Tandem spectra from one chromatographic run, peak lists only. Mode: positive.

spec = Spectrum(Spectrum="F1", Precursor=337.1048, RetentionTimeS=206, productMz=np.array([130.046, 218.972, 229.082, 234.008, 248.996, 256.983, 258.056, 260.028, 264.989, 277.136, 329.884, 332.901, 335.129, 337.107]), rel=np.array([100, 134, 125, 96, 92, 146, 121, 84, 84, 92, 105, 96, 142, 999]))

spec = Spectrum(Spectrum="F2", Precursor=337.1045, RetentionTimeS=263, productMz=np.array([130.018, 198.051, 214.957, 228.996, 245.049, 265.906, 269.960, 272.997, 300.008, 314.074, 315.031, 319.109, 322.095, 337.100]), rel=np.array([125, 108, 112, 95, 104, 125, 99, 121, 138, 99, 108, 117, 112, 999]))

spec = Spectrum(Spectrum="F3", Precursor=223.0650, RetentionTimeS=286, productMz=np.array([158.979, 161.011, 172.084, 174.898, 176.978, 182.067, 185.001, 189.995, 196.960, 200.068, 207.033, 209.159, 216.954, 223.064]), rel=np.array([164, 146, 199, 169, 152, 187, 158, 199, 152, 210, 245, 193, 158, 999]))

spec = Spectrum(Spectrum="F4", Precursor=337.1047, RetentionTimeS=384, productMz=np.array([138.170, 167.081, 204.962, 219.961, 235.988, 243.957, 247.238, 275.953, 280.951, 314.985, 323.385, 323.998, 329.995, 337.106]), rel=np.array([140, 70, 61, 79, 88, 53, 55, 88, 114, 64, 61, 76, 64, 999]))

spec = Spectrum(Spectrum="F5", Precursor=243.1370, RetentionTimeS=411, productMz=np.array([98.970, 157.014, 169.968, 185.997, 189.048, 190.983, 194.984, 199.936, 217.099, 220.048, 227.078, 231.977, 237.100, 243.138]), rel=np.array([83, 83, 79, 135, 143, 99, 123, 91, 103, 83, 107, 123, 131, 999]))

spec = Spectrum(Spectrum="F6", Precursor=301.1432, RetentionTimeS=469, productMz=np.array([113.058, 187.983, 241.055, 243.057, 256.896, 257.055, 278.932, 285.204, 285.288, 293.069, 294.962, 297.972, 299.252, 301.143]), rel=np.array([113, 160, 89, 113, 141, 70, 113, 80, 94, 136, 70, 98, 80, 999]))

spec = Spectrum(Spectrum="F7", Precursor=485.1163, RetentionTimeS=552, productMz=np.array([159.012, 168.040, 225.962, 299.057, 357.858, 378.243, 391.885, 395.383, 399.156, 420.820, 439.030, 451.540, 479.175, 485.115]), rel=np.array([98, 68, 83, 83, 75, 86, 79, 113, 56, 53, 79, 68, 86, 999]))

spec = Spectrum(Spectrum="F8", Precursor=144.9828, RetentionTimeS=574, productMz=np.array([115.007, 121.967, 122.018, 131.961, 140.951, 142.964, 143.089, 144.983]), rel=np.array([81, 999, 111, 67, 104, 115, 67, 518]))

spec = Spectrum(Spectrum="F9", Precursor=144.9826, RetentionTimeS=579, productMz=np.array([102.969, 117.960, 121.966, 122.966, 131.962, 144.984]), rel=np.array([85, 55, 999, 94, 259, 863]))

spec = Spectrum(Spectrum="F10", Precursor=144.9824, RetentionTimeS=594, productMz=np.array([74.937, 102.081, 105.017, 110.016, 121.964, 131.966, 144.980]), rel=np.array([53, 73, 116, 96, 433, 60, 999]))

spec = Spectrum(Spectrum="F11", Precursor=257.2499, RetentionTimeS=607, productMz=np.array([85.100, 86.108, 97.064, 97.101, 120.004, 125.092, 145.125, 153.125, 160.141, 177.159, 207.123, 240.872, 254.171, 257.250]), rel=np.array([65, 65, 65, 120, 80, 86, 62, 96, 80, 74, 77, 89, 80, 999]))

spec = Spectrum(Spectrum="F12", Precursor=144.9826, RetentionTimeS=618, productMz=np.array([117.944, 121.967, 122.969, 123.967, 131.963, 132.018, 137.966, 144.983]), rel=np.array([84, 980, 63, 122, 103, 65, 68, 999]))

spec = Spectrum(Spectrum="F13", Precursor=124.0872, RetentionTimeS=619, productMz=np.array([123.095, 123.969, 124.038, 124.089]), rel=np.array([70, 206, 380, 999]))

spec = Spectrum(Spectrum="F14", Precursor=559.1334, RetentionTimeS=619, productMz=np.array([119.044, 216.004, 223.055, 227.044, 270.967, 299.057, 344.931, 372.113, 373.094, 395.011, 504.859, 512.171, 559.134]), rel=np.array([37, 21, 72, 42, 28, 51, 44, 28, 25, 57, 25, 35, 999]))

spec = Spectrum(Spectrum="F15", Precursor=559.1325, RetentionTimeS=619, productMz=np.array([176.032, 225.059, 228.034, 301.069, 303.060, 306.869, 355.438, 371.097, 394.876, 410.892, 478.027, 516.909, 545.890, 559.134]), rel=np.array([25, 28, 30, 36, 19, 24, 31, 20, 22, 20, 20, 20, 27, 999]))

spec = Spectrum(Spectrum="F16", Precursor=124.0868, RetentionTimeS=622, productMz=np.array([83.066, 124.086]), rel=np.array([49, 999]))

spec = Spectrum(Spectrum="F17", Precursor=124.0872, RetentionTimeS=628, productMz=np.array([115.963, 124.085]), rel=np.array([92, 999]))

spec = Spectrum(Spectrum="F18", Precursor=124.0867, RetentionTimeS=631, productMz=np.array([116.972, 124.089]), rel=np.array([101, 999]))

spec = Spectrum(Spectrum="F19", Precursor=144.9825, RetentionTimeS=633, productMz=np.array([103.959, 104.028, 121.966, 122.969, 123.970, 131.959, 133.958, 144.979]), rel=np.array([59, 45, 999, 71, 85, 141, 40, 543]))

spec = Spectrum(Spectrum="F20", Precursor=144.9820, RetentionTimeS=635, productMz=np.array([121.967, 123.969, 125.978, 131.962, 133.961, 144.981]), rel=np.array([999, 130, 43, 265, 73, 578]))

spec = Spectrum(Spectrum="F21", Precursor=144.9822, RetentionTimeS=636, productMz=np.array([85.037, 102.958, 121.966, 123.967, 131.963, 144.981]), rel=np.array([118, 63, 899, 93, 108, 999]))

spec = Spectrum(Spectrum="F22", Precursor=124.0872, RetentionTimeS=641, productMz=np.array([122.968, 123.095, 123.961, 124.036, 124.055, 124.088]), rel=np.array([62, 177, 109, 80, 53, 999]))

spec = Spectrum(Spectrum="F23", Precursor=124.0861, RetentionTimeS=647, productMz=np.array([111.993, 124.087]), rel=np.array([86, 999]))

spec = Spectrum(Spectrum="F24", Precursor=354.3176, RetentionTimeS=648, productMz=np.array([113.080, 116.086, 127.096, 131.090, 154.024, 215.999, 231.212, 315.021, 331.301, 332.309, 336.024, 341.765, 345.754, 354.315]), rel=np.array([129, 121, 151, 159, 172, 121, 121, 138, 771, 276, 129, 125, 121, 999]))

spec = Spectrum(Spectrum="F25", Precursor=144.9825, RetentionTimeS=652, productMz=np.array([85.039, 105.957, 117.959, 121.966, 122.971, 123.965, 131.961, 133.958, 144.981]), rel=np.array([75, 32, 40, 947, 23, 55, 280, 23, 999]))

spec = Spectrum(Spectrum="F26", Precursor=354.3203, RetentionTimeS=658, productMz=np.array([77.004, 95.035, 95.084, 99.060, 111.063, 131.087, 135.095, 149.100, 251.274, 313.292, 331.304, 349.234, 349.317, 354.318]), rel=np.array([137, 97, 121, 101, 105, 117, 125, 101, 101, 177, 999, 101, 161, 882]))

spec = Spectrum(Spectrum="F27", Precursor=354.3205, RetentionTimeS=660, productMz=np.array([101.046, 131.087, 190.914, 209.080, 223.887, 305.974, 314.878, 325.163, 329.280, 331.302, 332.302, 349.334, 349.358, 354.317]), rel=np.array([68, 176, 80, 93, 71, 77, 71, 93, 71, 715, 130, 105, 84, 999]))

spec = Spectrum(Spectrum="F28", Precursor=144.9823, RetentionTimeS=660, productMz=np.array([121.966, 123.965, 129.826, 131.963, 133.963, 144.983]), rel=np.array([999, 372, 33, 69, 135, 768]))

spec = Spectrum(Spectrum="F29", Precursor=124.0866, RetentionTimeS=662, productMz=np.array([115.961, 124.088]), rel=np.array([44, 999]))

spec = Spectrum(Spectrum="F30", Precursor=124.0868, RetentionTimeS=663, productMz=np.array([123.050, 123.966, 124.037, 124.087]), rel=np.array([78, 66, 222, 999]))

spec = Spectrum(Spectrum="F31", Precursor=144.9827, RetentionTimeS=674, productMz=np.array([103.046, 103.957, 121.967, 123.966, 131.965, 133.956, 144.981]), rel=np.array([44, 40, 999, 186, 226, 40, 697]))

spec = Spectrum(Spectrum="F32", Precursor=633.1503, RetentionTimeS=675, productMz=np.array([213.980, 223.070, 229.011, 300.085, 317.222, 320.239, 337.878, 355.074, 357.068, 372.096, 449.030, 465.671, 629.746, 633.151]), rel=np.array([28, 36, 28, 29, 29, 33, 36, 42, 35, 63, 31, 27, 28, 999]))

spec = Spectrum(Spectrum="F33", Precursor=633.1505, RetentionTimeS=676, productMz=np.array([197.079, 225.059, 299.068, 355.070, 357.033, 371.099, 372.112, 373.116, 374.080, 389.878, 447.115, 482.822, 619.722, 633.152]), rel=np.array([14, 20, 16, 17, 13, 16, 21, 43, 15, 21, 24, 14, 13, 999]))

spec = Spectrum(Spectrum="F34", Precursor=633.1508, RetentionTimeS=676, productMz=np.array([80.014, 225.039, 283.045, 285.010, 298.096, 299.045, 299.069, 322.119, 356.068, 374.819, 375.071, 390.105, 448.949, 633.148]), rel=np.array([27, 29, 71, 49, 46, 31, 53, 48, 60, 43, 29, 41, 32, 999]))

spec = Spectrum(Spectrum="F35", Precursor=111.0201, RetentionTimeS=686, productMz=np.array([88.002, 97.010, 98.007, 100.015, 101.009, 106.015, 109.020]), rel=np.array([127, 140, 160, 473, 166, 500, 999]))

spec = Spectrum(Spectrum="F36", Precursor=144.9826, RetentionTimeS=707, productMz=np.array([103.959, 121.966, 123.965, 131.961, 133.956, 144.983]), rel=np.array([27, 999, 256, 187, 55, 850]))

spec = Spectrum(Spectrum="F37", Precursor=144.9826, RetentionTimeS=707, productMz=np.array([84.960, 121.966, 122.971, 123.962, 131.961, 133.960, 144.983]), rel=np.array([27, 999, 57, 35, 210, 23, 810]))

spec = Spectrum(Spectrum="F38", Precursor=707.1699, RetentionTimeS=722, productMz=np.array([216.005, 223.068, 268.838, 284.817, 343.034, 371.105, 372.115, 373.099, 521.767, 548.705, 574.994, 575.086, 704.313, 707.168]), rel=np.array([20, 35, 30, 38, 20, 53, 20, 23, 19, 23, 20, 25, 22, 999]))

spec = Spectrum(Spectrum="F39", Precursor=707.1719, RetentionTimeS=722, productMz=np.array([87.979, 225.058, 226.048, 268.991, 352.920, 356.076, 357.050, 371.106, 372.101, 373.101, 652.163, 703.220, 705.429, 707.169]), rel=np.array([19, 35, 18, 18, 15, 26, 16, 24, 25, 48, 25, 16, 18, 999]))

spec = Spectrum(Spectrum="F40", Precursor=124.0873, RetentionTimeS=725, productMz=np.array([83.061, 124.087]), rel=np.array([38, 999]))

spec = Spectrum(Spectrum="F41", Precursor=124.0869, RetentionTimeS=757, productMz=np.array([107.058, 124.087]), rel=np.array([12, 999]))

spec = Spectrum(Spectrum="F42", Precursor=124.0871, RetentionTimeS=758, productMz=np.array([122.964, 123.094, 123.909, 123.964, 124.037, 124.087]), rel=np.array([11, 87, 15, 143, 89, 999]))

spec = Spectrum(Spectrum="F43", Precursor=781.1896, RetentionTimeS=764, productMz=np.array([267.978, 281.060, 299.062, 355.076, 356.078, 371.099, 372.098, 373.097, 397.864, 445.122, 479.021, 605.670, 778.246, 781.189]), rel=np.array([16, 22, 37, 17, 46, 39, 34, 22, 16, 27, 17, 16, 21, 999]))

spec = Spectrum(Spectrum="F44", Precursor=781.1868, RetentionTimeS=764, productMz=np.array([147.070, 224.068, 299.068, 301.068, 320.095, 357.068, 359.032, 371.104, 373.103, 423.128, 445.119, 505.095, 729.741, 781.191]), rel=np.array([25, 29, 39, 28, 26, 28, 44, 69, 43, 34, 43, 26, 28, 999]))

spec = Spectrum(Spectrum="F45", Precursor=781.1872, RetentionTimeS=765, productMz=np.array([140.067, 149.043, 215.998, 313.105, 341.034, 356.070, 371.113, 376.310, 445.125, 447.119, 736.019, 767.778, 779.551, 781.188]), rel=np.array([66, 82, 77, 94, 82, 115, 66, 75, 98, 157, 87, 70, 117, 999]))

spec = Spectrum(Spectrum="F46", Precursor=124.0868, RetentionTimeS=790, productMz=np.array([123.054, 123.089, 123.965, 124.037, 124.087]), rel=np.array([19, 77, 114, 65, 999]))

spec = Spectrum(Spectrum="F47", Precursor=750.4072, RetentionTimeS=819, productMz=np.array([219.092, 331.147, 387.208, 489.170, 693.349, 695.348, 696.355, 709.379, 710.385, 711.378, 712.381, 713.404]), rel=np.array([20, 25, 28, 25, 74, 43, 28, 999, 327, 383, 134, 23]))

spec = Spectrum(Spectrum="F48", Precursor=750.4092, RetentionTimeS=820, productMz=np.array([219.095, 317.037, 331.148, 333.072, 487.188, 653.325, 693.353, 694.354, 695.347, 709.382, 710.381, 711.381, 712.383, 750.401]), rel=np.array([25, 26, 30, 28, 24, 27, 95, 30, 58, 999, 394, 350, 181, 27]))

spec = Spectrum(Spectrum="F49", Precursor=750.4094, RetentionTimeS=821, productMz=np.array([331.150, 333.067, 653.321, 693.352, 694.352, 695.351, 709.384, 710.384, 711.385, 712.383, 713.392, 750.407]), rel=np.array([51, 22, 21, 112, 36, 51, 999, 411, 388, 125, 21, 23]))

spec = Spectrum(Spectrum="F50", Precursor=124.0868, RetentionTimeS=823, productMz=np.array([122.975, 123.091, 123.964, 124.035, 124.087]), rel=np.array([17, 101, 158, 40, 999]))

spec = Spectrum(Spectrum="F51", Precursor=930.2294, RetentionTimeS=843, productMz=np.array([168.063, 209.005, 226.044, 227.039, 299.085, 311.121, 355.074, 363.291, 371.100, 372.100, 373.100, 446.118, 447.117, 930.225]), rel=np.array([66, 64, 94, 72, 60, 70, 102, 74, 142, 112, 88, 106, 74, 999]))

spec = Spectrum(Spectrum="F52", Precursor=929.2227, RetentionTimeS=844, productMz=np.array([271.976, 287.018, 300.063, 301.057, 356.079, 357.074, 359.028, 371.106, 372.102, 418.794, 430.101, 445.116, 446.087, 929.226]), rel=np.array([90, 66, 115, 72, 92, 105, 64, 306, 100, 64, 64, 127, 88, 999]))

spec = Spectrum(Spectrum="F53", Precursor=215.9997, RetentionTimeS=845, productMz=np.array([80.948, 87.979, 118.082, 151.981, 159.094, 173.988, 174.991, 177.113, 194.054, 198.939, 199.184, 200.922, 209.119, 215.998]), rel=np.array([110, 373, 81, 120, 110, 999, 105, 129, 210, 110, 91, 100, 100, 225]))

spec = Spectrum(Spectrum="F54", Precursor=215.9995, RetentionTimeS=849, productMz=np.array([87.974, 90.974, 143.961, 157.029, 158.024, 161.967, 173.990, 174.990, 175.061, 181.975, 200.118, 201.120, 213.151, 216.001]), rel=np.array([230, 157, 97, 121, 145, 97, 999, 72, 141, 64, 60, 81, 129, 701]))

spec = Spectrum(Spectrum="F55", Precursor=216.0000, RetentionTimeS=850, productMz=np.array([80.948, 87.976, 90.977, 107.061, 160.072, 171.012, 173.991, 174.976, 182.059, 192.022, 193.994, 195.140, 200.083, 215.998]), rel=np.array([190, 819, 113, 49, 88, 109, 999, 42, 77, 106, 95, 74, 81, 398]))

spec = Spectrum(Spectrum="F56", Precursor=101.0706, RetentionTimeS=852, productMz=np.array([83.084, 88.998, 91.505, 101.071]), rel=np.array([83, 109, 80, 999]))

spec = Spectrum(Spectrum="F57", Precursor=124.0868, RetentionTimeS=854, productMz=np.array([97.075, 124.086]), rel=np.array([13, 999]))

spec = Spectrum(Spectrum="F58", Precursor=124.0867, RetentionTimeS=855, productMz=np.array([122.963, 123.092, 123.963, 124.035, 124.088]), rel=np.array([12, 101, 288, 78, 999]))

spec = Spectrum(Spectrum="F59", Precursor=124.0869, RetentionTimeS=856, productMz=np.array([82.943, 124.087]), rel=np.array([13, 999]))

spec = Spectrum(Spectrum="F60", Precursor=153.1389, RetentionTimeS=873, productMz=np.array([96.078, 109.078, 111.090, 124.089, 127.058, 135.122, 153.141]), rel=np.array([91, 45, 87, 63, 45, 40, 999]))

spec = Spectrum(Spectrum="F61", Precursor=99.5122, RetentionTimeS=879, productMz=np.array([78.998, 79.998, 88.004, 89.000, 97.009, 98.007]), rel=np.array([162, 36, 388, 85, 999, 325]))

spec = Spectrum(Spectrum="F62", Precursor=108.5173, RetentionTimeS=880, productMz=np.array([75.942, 80.940, 85.007, 87.002, 88.003, 95.010, 98.013, 100.013, 103.103, 106.016]), rel=np.array([142, 71, 122, 225, 197, 146, 999, 118, 142, 115]))

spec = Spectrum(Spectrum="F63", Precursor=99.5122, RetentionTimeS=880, productMz=np.array([74.939, 78.999, 80.002, 84.995, 88.004, 88.076, 89.005, 92.948, 96.011, 97.009, 98.007]), rel=np.array([30, 81, 50, 65, 377, 50, 93, 27, 50, 999, 372]))

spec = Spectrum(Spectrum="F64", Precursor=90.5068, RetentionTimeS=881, productMz=np.array([74.934, 76.018, 78.999, 79.994, 84.001, 84.993, 87.004, 88.004, 89.002]), rel=np.array([23, 24, 89, 37, 30, 44, 157, 999, 136]))

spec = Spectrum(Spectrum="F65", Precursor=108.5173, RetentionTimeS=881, productMz=np.array([79.940, 82.009, 86.026, 87.003, 88.004, 93.957, 95.978, 98.015, 98.038, 98.954, 105.017, 106.132]), rel=np.array([119, 88, 195, 597, 207, 113, 207, 999, 107, 264, 138, 75]))

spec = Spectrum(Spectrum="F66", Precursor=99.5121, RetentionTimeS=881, productMz=np.array([78.000, 78.999, 79.996, 87.003, 88.003, 89.001, 92.949, 96.009, 97.009, 98.007]), rel=np.array([57, 79, 82, 136, 491, 119, 57, 99, 999, 389]))

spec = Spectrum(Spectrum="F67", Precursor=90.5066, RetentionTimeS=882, productMz=np.array([78.000, 79.000, 79.993, 83.994, 87.003, 87.981, 88.004, 88.023, 89.001]), rel=np.array([104, 64, 39, 55, 553, 40, 999, 173, 209]))

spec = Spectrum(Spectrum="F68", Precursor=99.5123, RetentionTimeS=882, productMz=np.array([74.939, 77.997, 78.998, 82.995, 86.987, 87.003, 88.004, 88.021, 89.002, 90.949, 96.010, 97.010, 97.031, 98.007]), rel=np.array([78, 66, 228, 71, 86, 582, 455, 144, 106, 170, 589, 999, 91, 443]))

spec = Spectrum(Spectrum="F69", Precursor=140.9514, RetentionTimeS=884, productMz=np.array([90.943, 97.968, 98.973, 110.960, 111.949, 115.968, 116.925, 116.986, 117.957, 126.973, 128.955, 131.991, 134.993, 140.951]), rel=np.array([84, 41, 119, 58, 43, 50, 43, 45, 76, 69, 89, 60, 43, 999]))

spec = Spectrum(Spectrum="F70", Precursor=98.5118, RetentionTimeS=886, productMz=np.array([77.997, 79.995, 81.938, 86.003, 87.004, 88.005, 90.948, 91.950, 95.011, 96.009]), rel=np.array([108, 28, 35, 33, 999, 107, 79, 35, 67, 569]))

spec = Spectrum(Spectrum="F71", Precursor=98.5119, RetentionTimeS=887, productMz=np.array([77.001, 77.998, 79.020, 87.005, 88.024, 89.939, 90.949, 93.106, 95.012, 96.009, 96.933, 97.006]), rel=np.array([41, 274, 59, 999, 58, 41, 73, 66, 115, 523, 34, 78]))

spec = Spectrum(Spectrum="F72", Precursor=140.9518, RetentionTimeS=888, productMz=np.array([88.935, 90.949, 97.953, 99.946, 102.946, 108.951, 116.985, 117.989, 128.948, 129.960, 131.973, 134.991, 136.003, 140.951]), rel=np.array([27, 51, 27, 27, 36, 32, 58, 35, 54, 34, 62, 34, 56, 999]))

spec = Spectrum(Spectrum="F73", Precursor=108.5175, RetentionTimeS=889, productMz=np.array([77.998, 86.006, 86.027, 87.004, 88.023, 88.950, 89.964, 96.011, 97.031, 97.112, 98.014, 104.037, 106.035, 107.017]), rel=np.array([162, 207, 66, 999, 56, 42, 56, 369, 139, 50, 191, 72, 176, 52]))

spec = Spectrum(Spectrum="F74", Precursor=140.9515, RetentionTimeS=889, productMz=np.array([84.957, 90.950, 98.969, 110.961, 113.967, 116.986, 117.934, 128.952, 130.964, 131.977, 134.952, 134.994, 136.952, 140.955]), rel=np.array([122, 89, 155, 130, 126, 370, 100, 122, 326, 107, 100, 174, 96, 999]))

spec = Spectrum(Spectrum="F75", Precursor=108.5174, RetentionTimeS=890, productMz=np.array([77.001, 77.999, 86.007, 87.003, 88.006, 90.944, 95.012, 96.008, 97.028, 98.015, 99.009, 100.943, 105.014, 106.032]), rel=np.array([72, 234, 194, 999, 52, 62, 180, 993, 82, 222, 64, 52, 88, 104]))

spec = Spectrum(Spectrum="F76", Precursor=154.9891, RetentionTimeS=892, productMz=np.array([90.946, 100.944, 111.934, 112.956, 113.963, 114.966, 129.993, 130.984, 131.972, 132.958, 133.964, 141.954, 145.931, 149.977]), rel=np.array([146, 169, 103, 196, 999, 153, 139, 86, 368, 106, 100, 153, 83, 86]))

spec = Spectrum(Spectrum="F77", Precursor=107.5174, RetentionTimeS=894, productMz=np.array([81.998, 86.006, 87.003, 88.933, 95.011, 96.010, 97.009, 97.029, 105.012]), rel=np.array([179, 999, 389, 631, 683, 273, 168, 294, 273]))

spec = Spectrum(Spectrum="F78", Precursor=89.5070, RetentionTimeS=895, productMz=np.array([77.998, 86.007, 87.004]), rel=np.array([125, 52, 999]))

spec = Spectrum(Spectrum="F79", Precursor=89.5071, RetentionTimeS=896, productMz=np.array([77.999, 86.006, 87.004]), rel=np.array([105, 113, 999]))

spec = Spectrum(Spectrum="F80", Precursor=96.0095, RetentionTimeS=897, productMz=np.array([77.999, 82.998, 85.009, 86.007, 87.004, 88.006, 90.945, 96.009]), rel=np.array([61, 27, 21, 35, 999, 44, 32, 221]))

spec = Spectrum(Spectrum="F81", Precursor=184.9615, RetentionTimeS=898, productMz=np.array([90.948, 102.949, 105.935, 113.964, 116.971, 117.936, 131.973, 136.951, 141.960, 143.936, 145.953, 159.970, 163.944, 181.950]), rel=np.array([309, 100, 193, 459, 105, 115, 176, 161, 999, 100, 133, 871, 286, 213]))

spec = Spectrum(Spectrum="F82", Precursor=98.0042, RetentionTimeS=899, productMz=np.array([77.999, 78.998, 81.938, 82.994, 86.007, 87.004, 88.003, 89.932, 90.944, 90.957, 96.009]), rel=np.array([181, 51, 37, 39, 201, 999, 108, 37, 84, 84, 980]))

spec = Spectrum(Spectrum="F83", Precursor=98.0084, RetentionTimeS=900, productMz=np.array([78.000, 86.009, 87.005, 87.100, 88.003, 90.945, 96.010]), rel=np.array([112, 118, 999, 34, 75, 36, 164]))

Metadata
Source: Citrus medica
Instrument: maXis 4G
Study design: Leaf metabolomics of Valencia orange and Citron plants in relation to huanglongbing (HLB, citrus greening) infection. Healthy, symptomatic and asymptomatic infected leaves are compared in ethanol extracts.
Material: leaf
Extract: ethanol
Strain: Citron
Study: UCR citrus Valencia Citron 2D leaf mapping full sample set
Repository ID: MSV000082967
